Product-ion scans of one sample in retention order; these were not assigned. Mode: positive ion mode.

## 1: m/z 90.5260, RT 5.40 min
88.0251[1000]
79.0187[627]

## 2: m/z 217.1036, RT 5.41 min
217.1051[1000]
215.0205[40]
205.0182[59]
204.0551[22]
198.0350[32]
197.9880[30]
197.0099[71]
186.0943[40]
160.9833[54]
105.0351[182]

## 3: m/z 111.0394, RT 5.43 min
108.0201[1000]
97.0272[1000]
88.0238[557]

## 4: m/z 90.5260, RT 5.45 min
88.5474[41]
88.0254[1000]
79.0182[305]

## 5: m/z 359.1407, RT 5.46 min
359.1404[1000]
341.1278[916]
323.1248[170]
312.8997[121]
270.9182[110]
227.0621[109]
214.9212[110]
190.9526[214]
172.9400[190]
136.9224[323]

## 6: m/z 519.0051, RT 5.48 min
517.3155[296]
507.9943[372]
507.4964[862]
498.4905[1000]
466.7034[244]
451.9520[253]
395.4854[322]
386.4642[246]
229.9176[261]
95.0074[242]

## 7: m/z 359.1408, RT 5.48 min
359.1443[338]
342.1393[311]
341.1290[864]
281.9372[306]
272.9379[278]
271.9256[1000]
263.9215[442]
262.9355[323]
253.9233[311]
208.9756[275]

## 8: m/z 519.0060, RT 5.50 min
516.4988[233]
516.4573[226]
508.0088[294]
507.5003[1000]
498.4868[677]
484.2195[197]
451.4812[250]
434.8279[241]
395.9887[262]
85.0752[211]

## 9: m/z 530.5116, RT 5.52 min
528.3270[659]
527.8378[1000]
527.3212[982]
507.5052[496]
506.0330[475]
428.2740[500]
395.4885[543]
311.8634[475]
262.9126[605]
133.0872[435]

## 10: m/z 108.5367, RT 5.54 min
106.5311[211]
99.5946[46]
99.5306[1000]
98.5099[852]
98.0125[207]
97.5126[169]
96.5274[137]
90.5244[428]
79.0180[496]
77.9986[243]

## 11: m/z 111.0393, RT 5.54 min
108.9584[194]
100.0297[164]
99.0129[175]
97.0283[301]
96.0108[252]
92.9522[190]
91.0260[232]
89.0287[367]
88.0227[1000]

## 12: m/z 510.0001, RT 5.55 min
507.9983[218]
507.5019[1000]
498.4886[757]
247.1198[174]
243.1330[213]
203.0979[174]
177.1203[213]
165.1021[188]
133.0873[185]
117.0927[223]

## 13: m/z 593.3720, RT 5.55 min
593.3697[1000]
591.3596[232]
590.6887[262]
550.7922[269]
506.6841[228]
487.3100[239]
436.2906[299]
343.7062[228]
339.9112[256]
121.0539[292]

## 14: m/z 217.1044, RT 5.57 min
217.1070[1000]
203.0708[61]
199.9973[56]
196.1240[73]
195.9401[81]
191.0658[46]
158.0702[64]

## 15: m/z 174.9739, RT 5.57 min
174.9721[1000]
164.0437[312]
158.0684[269]
156.9826[216]
156.9592[149]
138.9497[237]
130.0363[51]

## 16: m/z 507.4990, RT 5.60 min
507.4948[1000]
505.8237[624]
505.3152[897]
498.4860[362]
466.8087[170]
349.1178[182]
291.1807[206]
265.0937[243]
259.9614[171]
103.0783[234]

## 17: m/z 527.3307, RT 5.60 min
527.3295[1000]
525.8005[244]
525.6497[389]
525.3220[657]
525.2188[208]
524.8440[238]
505.1336[234]
498.4834[244]
404.1656[255]
131.1059[354]

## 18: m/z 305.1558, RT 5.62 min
305.1580[1000]
303.1401[51]
288.9311[58]
245.0889[58]
229.1614[101]
219.8938[77]
212.2384[102]
205.9140[81]
99.0235[81]
91.0521[50]

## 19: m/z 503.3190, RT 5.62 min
503.3193[1000]
487.8089[106]
468.1495[76]
421.2188[76]
392.8307[93]
368.9253[81]
253.1482[70]
194.1287[79]
177.1141[128]
117.0897[86]

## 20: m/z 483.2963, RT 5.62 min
483.3019[1000]
481.2889[668]
480.7795[296]
467.1501[287]
465.8312[261]
464.8971[271]
464.8632[332]
306.1784[259]
283.8928[306]
117.0910[511]

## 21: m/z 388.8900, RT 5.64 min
388.8899[1000]
386.8900[606]
370.8814[815]
368.8739[287]
362.3765[317]
316.8486[271]
310.9146[282]
284.8972[338]
235.8981[261]
196.9166[248]

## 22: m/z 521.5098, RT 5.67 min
519.0048[230]
518.5267[152]
517.0128[200]
509.9951[186]
507.5014[1000]
500.5265[163]
498.4875[925]
247.9366[165]
247.0878[182]
229.9181[172]

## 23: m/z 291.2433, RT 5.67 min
291.2444[1000]
248.2296[123]
239.0015[52]
231.2070[87]
221.9328[62]
189.1638[49]
141.1005[79]
137.1352[108]
135.1153[95]
111.1212[51]

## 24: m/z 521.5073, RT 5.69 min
519.3029[115]
509.0010[111]
507.9987[158]
507.4982[1000]
498.4956[377]
445.8494[123]
185.0756[139]
184.0738[203]
133.0854[210]
104.1108[203]

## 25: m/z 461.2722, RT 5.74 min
461.2712[1000]
459.2665[333]
458.7568[521]
430.8739[330]
428.8499[431]
383.8322[289]
336.1729[271]
257.8828[307]
227.1993[333]
211.0878[312]

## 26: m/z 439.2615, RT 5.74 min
439.2617[1000]
436.7492[346]
421.1855[204]
412.8416[408]
398.3721[180]
368.8708[258]
362.1432[166]
331.8883[183]
322.8840[235]
275.8536[182]

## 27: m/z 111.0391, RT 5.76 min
109.0382[64]
100.0347[1000]
88.0161[667]
74.9752[316]

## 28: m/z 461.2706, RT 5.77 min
461.2708[1000]
459.2551[212]
458.7573[266]
438.9883[127]
433.8390[130]
376.9254[141]
263.8897[143]
227.2015[135]
173.1174[126]
129.0885[130]

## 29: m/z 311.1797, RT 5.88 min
311.1784[1000]
289.0993[119]
263.0779[277]
260.9153[119]
235.9022[90]
227.2003[241]
225.9025[115]
224.8929[87]
220.0993[142]
207.0465[86]

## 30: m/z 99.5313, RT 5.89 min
97.0286[785]
96.0090[711]
88.0239[1000]
82.0148[164]
79.0180[783]

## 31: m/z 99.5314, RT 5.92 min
97.0277[868]
88.0236[1000]
87.0031[526]
82.0230[415]
79.0206[727]

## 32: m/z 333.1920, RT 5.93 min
333.1935[1000]
307.1015[112]
289.0864[91]
263.0828[61]
242.1096[342]
227.2036[121]
219.0527[82]
199.0852[55]
189.0894[69]
167.0618[52]

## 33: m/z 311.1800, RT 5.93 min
311.1809[1000]
308.1127[84]
307.1090[76]
263.0794[91]
233.1022[69]
227.1978[210]
220.0984[190]
219.0555[130]
211.1011[60]
189.0453[53]

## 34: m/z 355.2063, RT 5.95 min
355.2062[1000]
351.1301[62]
333.1940[41]
307.1045[118]
263.0783[143]
255.1189[79]
233.1014[90]
227.1992[226]
219.0522[90]
211.0925[118]

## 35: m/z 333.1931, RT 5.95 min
333.1934[1000]
307.1054[63]
277.0963[32]
263.0786[73]
242.1105[150]
233.1014[63]
227.1986[199]
219.0578[79]
189.0793[43]
95.0888[30]

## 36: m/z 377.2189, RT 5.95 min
377.2183[1000]
351.1364[46]
307.1115[42]
286.1369[115]
277.1293[70]
251.9137[33]
242.1204[35]
233.1065[78]
227.1967[145]
219.0552[69]

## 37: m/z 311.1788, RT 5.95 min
311.1789[1000]
307.1046[138]
294.9175[56]
289.1684[43]
227.2003[265]
220.0969[66]
219.0621[43]
207.0523[41]
189.0743[54]
167.0742[36]

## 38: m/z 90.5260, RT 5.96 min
88.1033[124]
88.0219[1000]
79.5214[109]

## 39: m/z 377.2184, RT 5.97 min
377.2198[1000]
336.8849[33]
286.1395[39]
277.1300[76]
263.0782[34]
255.1187[75]
233.1099[48]
233.0675[35]
227.2001[155]
196.0862[33]

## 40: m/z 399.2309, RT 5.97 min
399.2320[1000]
308.1519[62]
307.1061[82]
299.1464[97]
277.1280[68]
263.0818[45]
255.1193[56]
227.2010[130]
211.0882[29]
167.0676[31]

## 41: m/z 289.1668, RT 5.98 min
289.1669[1000]
287.1376[72]
269.9204[74]
239.9337[81]
237.0658[156]
228.2016[74]
227.1991[316]
198.0813[230]
175.0247[97]
167.0617[84]

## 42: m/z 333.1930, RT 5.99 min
333.1940[1000]
289.0976[36]
263.0835[62]
251.0875[37]
242.1099[151]
237.0618[41]
227.1995[242]
220.0922[50]
219.0491[45]
198.0815[56]

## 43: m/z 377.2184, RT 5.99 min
377.2176[1000]
355.2020[56]
333.1139[69]
277.1392[67]
255.1172[113]
233.1045[106]
228.2071[64]
227.2016[173]
211.0956[59]
189.0798[45]

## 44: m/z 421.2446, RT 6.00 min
421.2458[1000]
307.1048[51]
299.1487[96]
283.2007[49]
279.1037[45]
277.1283[58]
255.1151[137]
251.0788[55]
227.2022[271]
211.0891[95]

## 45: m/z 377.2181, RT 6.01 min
377.2177[1000]
297.2413[199]
277.1342[94]
263.0776[76]
255.1160[170]
233.1050[209]
227.2051[113]
211.0921[74]
207.0565[76]
167.0652[104]

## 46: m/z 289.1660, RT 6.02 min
289.1664[1000]
286.9133[72]
278.9339[82]
258.0689[60]
228.1998[208]
227.1999[88]
210.9097[70]
198.0810[408]
189.0778[70]
176.0736[63]

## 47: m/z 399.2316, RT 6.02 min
399.2286[1000]
397.3058[104]
381.1537[119]
377.2196[165]
339.8941[91]
283.2616[766]
263.0877[100]
243.8799[91]
233.1054[186]
227.2030[93]

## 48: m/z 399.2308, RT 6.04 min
399.2308[317]
397.3179[91]
370.3651[38]
360.3626[39]
334.1635[43]
283.2638[1000]
282.8980[46]
237.0674[37]
223.9304[37]
152.9545[41]

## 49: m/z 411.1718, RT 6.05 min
411.1709[1000]
393.1707[214]
388.7075[194]
386.8816[249]
331.2150[327]
287.1887[525]
261.1739[571]
243.1599[552]
227.2036[175]
206.9138[172]

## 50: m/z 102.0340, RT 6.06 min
88.0244[677]
84.9614[1000]

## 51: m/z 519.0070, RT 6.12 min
517.4117[246]
516.3986[331]
508.0002[110]
507.5006[1000]
498.4946[272]
475.7975[93]
456.3874[148]
451.4770[105]
227.2777[125]
177.1063[125]

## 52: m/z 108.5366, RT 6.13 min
97.0291[958]
95.8619[958]
90.9066[92]
79.0178[1000]

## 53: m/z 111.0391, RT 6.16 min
97.0289[667]
79.0179[1000]
74.9758[354]

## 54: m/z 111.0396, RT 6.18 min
99.0119[1000]
98.8896[787]
97.0649[543]
91.0283[913]
91.0089[155]
90.9454[796]
88.0262[825]

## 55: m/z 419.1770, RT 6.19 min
419.1779[1000]
401.1664[420]
395.6949[248]
390.8591[253]
390.3464[228]
390.0529[250]
359.6502[255]
342.2639[230]
321.2431[263]
227.9731[228]

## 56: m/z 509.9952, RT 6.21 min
507.4962[1000]
498.4853[432]
497.9547[274]
401.2919[210]
367.2251[208]
250.9215[362]
227.2028[289]
226.0361[208]
133.0858[612]
89.0598[662]

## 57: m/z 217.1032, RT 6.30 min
217.1037[1000]
209.6503[80]
208.4339[102]
193.0049[74]
130.9970[55]

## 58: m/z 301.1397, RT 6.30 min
301.1397[1000]
290.9009[315]
289.9543[323]
263.0621[403]
248.9981[328]
227.0557[365]
194.9007[323]
133.0880[546]
123.1140[403]
83.0481[391]

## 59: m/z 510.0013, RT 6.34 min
508.0045[671]
507.5059[1000]
505.3593[334]
498.4916[452]
397.8638[317]
289.8484[352]
235.1557[329]
133.0874[449]
101.0604[311]
89.0582[513]

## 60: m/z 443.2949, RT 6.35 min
441.3743[792]
422.2814[748]
419.1780[810]
414.8381[684]
294.8312[928]
271.9245[810]
262.9139[756]
249.1575[928]
245.1927[712]
217.8891[1000]

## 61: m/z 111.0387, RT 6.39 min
108.5158[174]
107.5167[207]
101.5332[141]
99.5303[1000]
97.0270[366]
90.5264[661]
88.0269[422]

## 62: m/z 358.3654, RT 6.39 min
358.3648[1000]
348.1925[98]
321.2048[87]
282.8505[81]
281.3528[76]
279.8884[84]
271.9217[83]
269.9134[95]
245.8713[106]
133.1006[75]

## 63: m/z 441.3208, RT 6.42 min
441.3217[1000]
411.3200[134]
403.2830[119]
381.2881[184]
330.8872[136]
287.8300[159]
196.9740[147]
189.0409[145]
159.1238[151]
131.0848[144]

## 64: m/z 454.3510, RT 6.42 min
454.3502[1000]
452.2722[86]
398.3134[95]
368.3740[89]
315.1458[104]
303.8248[92]
284.8580[95]
259.0820[80]
202.9506[91]
147.1011[93]

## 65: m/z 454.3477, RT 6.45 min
454.3484[1000]
428.8406[75]
398.8655[91]
388.1739[79]
370.1726[98]
358.3086[74]
324.0157[74]
323.8170[77]
232.0591[93]
153.0954[84]

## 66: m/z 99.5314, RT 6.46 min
97.0288[335]
88.0227[1000]
82.0206[159]
79.0172[263]

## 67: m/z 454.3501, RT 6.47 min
454.3542[1000]
433.8477[91]
406.0539[87]
381.8865[80]
329.8853[86]
313.3750[133]
248.1243[125]
193.9449[96]
186.9369[93]
133.0854[139]

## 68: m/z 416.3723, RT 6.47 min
416.3708[953]
414.2502[227]
368.8771[663]
366.8834[312]
340.8997[279]
284.2608[238]
283.2643[1000]
257.9010[234]
235.9288[227]
235.0775[223]

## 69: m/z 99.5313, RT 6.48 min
97.0331[530]
97.0069[331]
91.0257[431]
88.0704[75]
88.0227[1000]
86.0153[53]
79.0182[242]

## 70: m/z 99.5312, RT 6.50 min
97.0802[128]
97.0304[1000]
88.0224[928]
79.0757[128]

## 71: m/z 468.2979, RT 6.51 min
468.2969[1000]
466.3002[102]
465.7914[153]
465.2897[153]
446.2482[113]
419.8322[76]
379.8685[99]
377.2324[86]
283.8951[58]
185.0956[57]

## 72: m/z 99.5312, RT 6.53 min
97.0340[157]
91.0286[323]
88.0221[1000]
79.0173[594]

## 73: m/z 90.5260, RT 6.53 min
88.0243[1000]
79.0190[482]

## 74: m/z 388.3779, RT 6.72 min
388.3806[1000]
386.3981[956]
371.8836[145]
371.3923[118]
370.8736[170]
370.4003[201]
368.3901[177]
345.8803[115]
326.3420[178]
300.3198[118]

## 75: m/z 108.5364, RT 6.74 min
100.0345[558]
98.0115[404]
97.0287[485]
88.0227[1000]
87.8623[204]
87.0052[357]
79.0170[413]

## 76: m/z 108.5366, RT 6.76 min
98.0136[180]
91.0216[360]
88.0251[1000]
77.9954[390]

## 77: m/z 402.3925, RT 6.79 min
402.3949[1000]
341.3596[40]
341.2710[24]
340.3555[190]
340.2727[96]
339.2676[28]
327.3231[24]
269.2632[81]
268.2614[185]
83.0224[25]

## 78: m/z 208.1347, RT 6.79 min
205.0719[429]
199.1343[1000]
191.9402[458]
188.9747[620]
183.0421[351]
170.9754[380]
170.1086[556]
153.0154[405]
116.9986[956]
115.9980[351]

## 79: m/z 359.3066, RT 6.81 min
357.3550[356]
357.2878[363]
340.8986[430]
325.8739[317]
319.3834[412]
299.2744[493]
272.8883[356]
253.9122[1000]
203.2044[423]
137.1320[310]

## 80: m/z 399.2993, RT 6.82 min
378.0537[417]
363.2977[312]
345.2250[531]
340.3530[545]
339.2659[896]
326.3361[319]
324.3339[312]
268.2609[1000]
233.8664[309]
127.1594[431]

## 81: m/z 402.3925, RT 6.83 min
402.3957[1000]
384.3716[48]
362.8636[28]
342.3682[31]
341.3651[91]
340.3562[170]
311.2959[37]
292.8185[26]
269.2634[62]
268.2623[267]

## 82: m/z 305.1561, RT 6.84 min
305.1545[1000]
303.1317[16]
281.0823[51]
279.9084[74]
247.0833[61]
239.1167[48]
209.0692[33]
166.0304[18]
81.0534[57]
79.0552[54]

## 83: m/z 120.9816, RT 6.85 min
120.9787[758]
110.0203[244]
103.0853[47]
102.9691[371]
84.9604[1000]

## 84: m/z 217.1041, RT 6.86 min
217.1040[1000]
194.9466[90]
167.0242[228]
99.9906[148]
95.0840[89]

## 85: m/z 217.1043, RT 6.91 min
217.1037[1000]
189.1643[212]
182.1183[259]
178.1366[176]

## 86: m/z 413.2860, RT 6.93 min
413.2876[1000]
400.1480[209]
368.8654[125]
366.8835[265]
323.8723[148]
315.8448[135]
232.0017[135]
226.0833[129]
199.0585[154]
180.0692[132]

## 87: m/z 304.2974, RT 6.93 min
304.2989[1000]
292.8985[68]
290.9229[52]
285.1745[143]
281.9211[54]
267.9197[73]
195.0842[41]
115.0741[71]

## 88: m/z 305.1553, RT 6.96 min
305.1544[1000]
303.1837[314]
303.1392[65]
286.1874[44]
285.1713[185]
271.9228[93]
253.9366[46]

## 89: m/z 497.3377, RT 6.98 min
497.3356[1000]
479.3173[466]
395.4836[197]
370.6909[199]
321.1255[218]
315.3864[230]
284.1338[205]
133.0829[222]
121.0435[368]
101.0576[203]

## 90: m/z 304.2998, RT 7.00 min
304.2965[1000]
293.9103[78]
285.2761[36]
285.1718[61]
270.9200[75]
267.1651[59]
264.8858[54]
260.9113[68]

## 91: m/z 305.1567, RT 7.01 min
305.1549[1000]
303.1812[77]
303.1360[32]
278.1632[39]
266.9547[54]
260.0582[32]
257.9267[46]
202.1008[32]

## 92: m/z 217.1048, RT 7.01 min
217.1039[1000]
215.0881[82]
195.0452[33]
186.2217[37]

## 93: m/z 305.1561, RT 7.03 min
305.1578[1000]
168.9401[38]
137.0648[53]

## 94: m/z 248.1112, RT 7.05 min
246.2477[623]
243.0439[762]
236.0533[537]
212.9134[623]
210.0090[623]
203.0336[543]
195.0594[689]
194.9099[583]
178.0378[914]
164.0339[1000]

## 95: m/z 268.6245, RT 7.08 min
266.1289[423]
257.1189[1000]
255.1150[263]
254.0702[501]
238.0721[350]
236.0593[230]
220.0679[541]
195.0614[220]
187.0489[211]
95.0885[214]

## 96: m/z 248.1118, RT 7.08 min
244.0430[492]
238.0789[880]
237.1090[597]
229.9919[492]
224.0618[478]
220.0653[622]
200.0416[587]
186.0536[831]
176.1216[522]
124.0853[1000]

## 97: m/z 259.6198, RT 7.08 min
256.0794[841]
255.1114[595]
254.0741[635]
249.1317[666]
238.0777[658]
229.0526[555]
212.0732[1000]
208.0605[682]
167.0774[714]
150.0993[611]

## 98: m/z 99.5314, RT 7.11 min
99.5319[1000]
97.0286[789]
90.5867[139]
90.5521[40]
90.5257[383]
90.4938[40]
88.0223[963]

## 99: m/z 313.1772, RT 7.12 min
313.1774[1000]
311.1896[51]
296.7887[8]
282.1234[26]
277.0824[33]
260.9135[45]
253.0321[16]
224.1117[8]

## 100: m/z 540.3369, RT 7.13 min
540.3365[1000]
519.7170[168]
507.4941[294]
505.7931[184]
502.7747[199]
471.0990[214]
445.2725[183]
405.7010[204]
171.0304[173]
90.0660[231]

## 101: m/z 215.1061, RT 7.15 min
199.0217[127]
191.0338[115]
181.1199[126]
174.9724[176]
163.1610[134]
161.0567[1000]
157.0433[117]
139.0176[128]
116.9750[117]
97.9918[300]

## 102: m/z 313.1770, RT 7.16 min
313.1775[1000]
311.2624[8]
311.1905[20]
305.1588[8]
294.1835[8]
291.0218[9]
286.8650[10]
260.1313[8]
221.2220[7]
201.0518[8]

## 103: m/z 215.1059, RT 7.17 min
212.1371[513]
194.9459[658]
174.1224[749]
173.0323[551]
167.0201[775]
162.0635[834]
161.0635[1000]
133.0616[438]
127.1484[653]
114.9672[625]

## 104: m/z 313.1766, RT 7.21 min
313.1764[1000]
297.2622[462]
292.6846[381]
272.9247[473]
271.0508[670]
227.1782[308]
189.1278[333]
155.0005[290]
125.0963[366]
84.0880[429]

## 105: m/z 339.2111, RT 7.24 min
339.2141[1000]
307.1043[102]
283.2685[254]
263.0834[146]
251.0792[182]
220.0968[328]
219.0871[117]
212.0928[114]
198.0814[102]
189.0810[118]

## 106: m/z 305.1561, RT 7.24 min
305.1561[1000]
303.2003[104]
286.1683[66]
271.9058[48]
247.0638[68]
235.1709[41]
205.0674[43]
204.8775[52]
189.1609[55]

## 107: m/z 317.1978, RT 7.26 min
317.1982[1000]
307.1005[233]
290.8917[186]
283.2557[186]
263.0816[203]
219.0538[172]
198.0832[479]
189.0719[158]
189.0426[168]
123.1158[186]

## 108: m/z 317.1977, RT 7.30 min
317.2014[1000]
299.2044[152]
283.2661[198]
272.0877[136]
236.9061[112]
205.9174[134]
198.0838[270]
167.0674[172]
159.1153[152]
154.0504[120]

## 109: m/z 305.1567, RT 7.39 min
305.1581[1000]
286.9950[45]
258.9042[35]
148.9610[54]

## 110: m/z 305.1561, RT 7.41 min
305.1572[1000]
280.9294[52]
238.8838[43]
179.0571[46]
147.1194[54]

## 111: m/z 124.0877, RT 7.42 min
124.1072[139]
124.0878[1000]
124.0367[121]
123.0901[87]

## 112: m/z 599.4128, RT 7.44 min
599.4161[1000]
566.1010[35]
524.7415[34]
420.3431[36]
365.2456[37]
309.2796[53]
243.1561[39]
231.1712[40]
191.1260[37]
89.0574[34]

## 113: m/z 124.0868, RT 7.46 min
124.0876[1000]
105.9570[203]

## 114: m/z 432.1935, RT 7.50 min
432.1927[1000]
430.3871[49]
368.8756[34]
330.0918[66]
302.0550[103]
296.2904[60]
286.0245[34]
274.0605[47]
267.0840[42]
149.0222[66]

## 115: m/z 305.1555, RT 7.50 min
305.1581[1000]
271.1390[64]
266.8898[23]
257.8872[45]
226.0500[42]
222.7950[49]
213.2395[47]
98.0345[40]

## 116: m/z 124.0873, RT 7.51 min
124.0859[1000]
106.9988[103]

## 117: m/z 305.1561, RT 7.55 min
305.1581[1000]
191.0227[49]

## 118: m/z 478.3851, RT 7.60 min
478.3847[1000]
476.1344[38]
374.0378[27]
331.9803[20]
295.1966[20]
283.2634[127]
267.0856[26]
202.9479[21]
111.0133[23]
81.0724[27]

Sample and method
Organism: Homo sapiens
Instrument: maXis
Method: C18 reverse phase, ESI positive, maXis
Material: facial skin swab
Clinical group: healthy
Extract: ethanol-water 1:1
Dataset: Shiseido skin samples
